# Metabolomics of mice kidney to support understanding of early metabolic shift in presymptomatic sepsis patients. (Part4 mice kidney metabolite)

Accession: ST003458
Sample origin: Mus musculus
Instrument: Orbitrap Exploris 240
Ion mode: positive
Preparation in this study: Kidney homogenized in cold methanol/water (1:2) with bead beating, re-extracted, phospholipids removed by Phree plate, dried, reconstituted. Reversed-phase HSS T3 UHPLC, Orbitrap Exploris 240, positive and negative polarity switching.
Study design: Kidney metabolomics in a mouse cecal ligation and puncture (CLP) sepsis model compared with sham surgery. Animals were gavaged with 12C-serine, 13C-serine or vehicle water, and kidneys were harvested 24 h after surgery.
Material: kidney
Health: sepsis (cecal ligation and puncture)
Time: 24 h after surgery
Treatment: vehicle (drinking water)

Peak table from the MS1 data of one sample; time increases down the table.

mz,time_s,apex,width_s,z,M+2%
415.303,410,8.4e5,3,-,-
504.282,410,7.2e5,3,-,-
911.483,410,6.7e5,3,3,-
722.366,410,6.4e5,3,-,-
712.718,410,5.6e5,3,3,-
818.419,410,3.6e5,3,-,-
783.758,410,3.1e5,3,3,-
696.596,410,2.3e6,3,-,-
696.797,410,2.3e6,3,-,-
249.127,410,1.9e6,3,-,-
316.223,410,1.6e6,3,-,-
870.494,410,1.4e6,3,-,-
696.997,410,1.4e6,3,-,-
673.590,410,1.1e6,3,-,-
608.383,410,1.1e6,3,-,-
870.242,410,9.9e5,3,2,-
338.205,410,9.7e5,3,-,-
719.146,410,9.0e5,3,-,-
719.399,410,8.9e5,3,-,-
697.199,410,8.0e5,3,-,-
841.986,410,7.3e5,3,-,-
465.214,410,7.1e5,3,-,-
841.736,410,6.1e5,3,2,-
573.814,410,5.5e5,4,-,-
843.432,410,5.4e5,3,-,-
670.855,410,4.9e5,4,-,-
498.832,410,4.7e5,3,-,-
958.530,410,4.0e5,3,-,-
561.323,410,3.6e5,3,-,-
557.334,411,2.6e6,3,1,-
644.687,411,2.5e6,3,3,-
387.260,411,2.4e6,3,-,-
733.712,411,2.4e6,3,3,-
210.110,411,1.8e6,3,-,-
474.283,411,1.7e6,3,-,-
696.396,411,1.6e6,3,-,-
572.341,411,1.6e6,3,-,-
433.248,411,1.4e6,3,-,-
772.383,411,1.4e6,3,2,-
653.765,411,1.2e6,3,-,-
707.090,411,1.1e6,3,3,-
580.664,411,1.1e6,3,-,-
479.796,411,1.0e6,3,-,-
611.337,411,1.0e6,3,3,-
515.258,411,9.5e5,3,3,-
302.208,411,9.5e5,3,-,-
409.242,411,9.2e5,3,-,-
653.967,411,7.9e5,3,-,-
545.331,411,7.1e5,2,-,-
580.497,411,6.1e5,3,3,-
188.128,411,5.7e5,3,-,-
579.316,411,5.6e5,3,-,-
673.993,411,5.5e5,3,-,-
317.126,411,3.9e5,3,-,-
290.150,412,2.2e6,3,-,-
816.703,412,2.1e6,3,-,-
816.454,412,2.1e6,3,2,-
871.207,412,1.6e6,3,1,-
653.364,412,1.4e6,3,-,-
870.954,412,1.4e6,2,2,-
653.564,412,1.3e6,3,-,-
417.271,412,7.5e5,5,-,-
667.862,412,7.3e5,3,-,-
403.255,412,6.7e5,9,-,-
890.481,412,6.7e5,3,-,-
425.237,412,6.3e5,8,-,-
430.266,412,4.2e5,3,-,-
580.277,412,1.9e6,3,-,-
342.239,412,1.5e6,3,-,-
684.386,412,1.5e6,3,2,-
874.225,412,1.5e6,3,2,-
372.190,412,1.5e6,5,-,-
172.133,412,1.4e6,5,-,-
699.582,412,1.4e6,3,-,-
683.380,412,1.3e6,3,-,-
699.782,412,1.3e6,3,-,-
816.202,412,1.1e6,3,1,-
494.295,412,1.1e6,3,-,-
668.113,412,9.9e5,3,-,-
668.363,412,9.9e5,3,-,-
699.983,412,9.5e5,3,-,-
155.107,412,8.9e5,4,-,-
588.332,412,7.6e5,3,2,-
653.164,412,7.3e5,3,-,-
699.382,412,6.6e5,3,-,-
406.755,412,5.7e5,4,-,-
892.466,412,5.5e5,3,2,-
836.218,412,4.5e5,3,-,-
600.349,412,4.4e5,3,-,-
590.357,412,4.3e5,3,-,-
490.766,412,4.0e5,3,-,-
261.160,412,4.0e5,5,-,-
806.679,412,3.8e5,5,1,-
173.117,412,3.6e5,4,-,-
109.101,412,3.4e5,9,-,-
479.774,413,2.4e6,3,2,-
132.102,413,2.3e6,3,-,-
86.096,413,2.2e6,5,-,-
523.350,413,1.5e6,5,1,-
757.884,413,1.2e6,3,2,-
